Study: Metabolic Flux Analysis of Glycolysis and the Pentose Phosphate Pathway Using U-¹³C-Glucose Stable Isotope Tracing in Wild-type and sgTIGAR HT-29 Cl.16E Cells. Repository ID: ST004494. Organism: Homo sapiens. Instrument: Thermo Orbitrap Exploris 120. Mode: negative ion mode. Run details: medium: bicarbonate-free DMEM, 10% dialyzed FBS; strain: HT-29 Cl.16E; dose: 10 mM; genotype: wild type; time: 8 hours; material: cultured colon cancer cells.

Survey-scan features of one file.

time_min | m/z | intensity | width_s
6.54 | 235.9737 | 2.3e5 | 9
6.55 | 299.0069 | 1.2e6 | 3
6.55 | 339.0471 | 6.6e5 | 4
6.55 | 296.0038 | 5.9e5 | 3
6.55 | 294.9934 | 1.4e6 | 3
6.55 | 531.9420 | 5.6e5 | 4
6.55 | 301.0139 | 4.5e5 | 3
6.55 | 341.0538 | 3.6e5 | 3
6.55 | 293.9971 | 3.6e5 | 3
6.55 | 298.0104 | 3.3e5 | 3
6.55 | 374.9775 | 3.2e5 | 3
6.55 | 526.9253 | 2.9e5 | 4
6.55 | 299.0138 | 2.4e5 | 3
6.55 | 342.0573 | 2.3e5 | 4
6.55 | 372.9707 | 2.1e5 | 3
6.56 | 133.0143 | 1.0e6 | 1
6.56 | 415.9307 | 6.3e5 | 5
6.56 | 168.9894 | 5.7e5 | 14
6.56 | 512.9700 | 5.1e5 | 3
6.56 | 586.9338 | 2.0e5 | 4
6.56 | 511.9667 | 8.3e5 | 4
6.56 | 112.0517 | 7.1e5 | 56
6.56 | 496.4543 | 3.7e5 | 3
6.56 | 337.0406 | 3.6e5 | 4
6.56 | 533.9486 | 2.8e5 | 4
6.56 | 78.9591 | 1.7e6 | 4
6.56 | 402.9949 | 1.2e6 | 6
6.56 | 504.9432 | 8.3e5 | 4
6.56 | 117.0193 | 5.3e5 | 2
6.56 | 531.9294 | 3.3e5 | 4
6.56 | 255.4689 | 2.0e5 | 3
6.56 | 613.9321 | 1.9e5 | 4
6.57 | 397.9201 | 1.4e6 | 5
6.57 | 564.9518 | 1.2e6 | 4
6.57 | 571.9762 | 1.1e6 | 5
6.57 | 410.0184 | 1.1e6 | 6
6.57 | 486.9747 | 7.2e5 | 4
6.57 | 498.9628 | 4.0e5 | 3
6.57 | 591.9505 | 3.7e5 | 4
6.57 | 499.9661 | 3.7e5 | 3
6.57 | 497.4574 | 2.1e5 | 3
6.57 | 533.9359 | 2.0e5 | 3
6.57 | 509.9600 | 1.8e6 | 4
6.57 | 201.0255 | 1.8e6 | 4
6.57 | 111.0200 | 1.1e6 | 4
6.57 | 254.4701 | 1.0e6 | 6
6.57 | 217.0030 | 1.0e6 | 5
6.57 | 73.0295 | 4.3e5 | 5
6.57 | 392.9033 | 3.7e5 | 5
6.57 | 509.9478 | 2.7e5 | 4
6.58 | 572.9790 | 7.9e5 | 5
6.58 | 251.9617 | 6.1e5 | 4
6.58 | 255.4733 | 6.0e5 | 5
6.58 | 113.0267 | 3.3e5 | 5
6.58 | 410.9139 | 2.1e5 | 6
6.58 | 532.9326 | 2.1e5 | 3
6.58 | 411.0218 | 7.0e5 | 5
6.58 | 565.9540 | 3.1e5 | 4
6.58 | 399.9176 | 2.0e5 | 6
6.59 | 87.0087 | 1.3e6 | 11
6.59 | 177.0226 | 9.4e5 | 6
6.59 | 88.0121 | 8.0e5 | 10
6.59 | 86.0328 | 5.6e5 | 10
6.59 | 130.0227 | 4.9e5 | 6
6.59 | 133.0328 | 4.3e5 | 10
6.59 | 132.0294 | 3.7e5 | 6
6.59 | 88.0395 | 3.6e5 | 11
6.60 | 175.0159 | 1.9e6 | 6
6.60 | 175.0248 | 5.5e5 | 2
6.60 | 89.0154 | 5.4e5 | 8
6.60 | 157.0142 | 4.2e5 | 2
6.60 | 255.9750 | 3.7e5 | 4
6.60 | 134.0361 | 2.7e5 | 7
6.60 | 869.1308 | 2.2e5 | 4
6.60 | 554.1233 | 4.8e5 | 3
6.60 | 310.0851 | 2.2e5 | 4
6.60 | 866.6227 | 1.9e5 | 2
6.61 | 173.0091 | 1.3e6 | 4
6.61 | 90.0188 | 6.7e5 | 9
6.61 | 130.9986 | 4.7e5 | 7
6.61 | 353.0043 | 3.0e5 | 3
6.61 | 87.0362 | 2.6e5 | 9
6.61 | 89.0429 | 2.5e5 | 11
6.61 | 558.0377 | 2.0e5 | 5
6.61 | 176.0192 | 5.2e5 | 6
6.61 | 85.0295 | 5.0e5 | 10
6.61 | 133.0053 | 3.7e5 | 10
6.61 | 556.1298 | 3.6e5 | 3
6.61 | 288.0660 | 3.2e5 | 3
6.61 | 311.0933 | 2.7e5 | 3
6.61 | 74.0246 | 2.4e5 | 2
6.61 | 254.0782 | 1.5e6 | 4
6.61 | 561.5494 | 9.7e5 | 3
6.61 | 562.5524 | 7.0e5 | 2
6.61 | 129.0194 | 5.7e5 | 10
6.61 | 179.0293 | 3.2e5 | 7
6.61 | 310.0798 | 2.7e5 | 3
6.61 | 484.1085 | 2.4e5 | 4
6.61 | 152.7871 | 1.9e5 | 1
6.62 | 308.0834 | 1.3e6 | 3
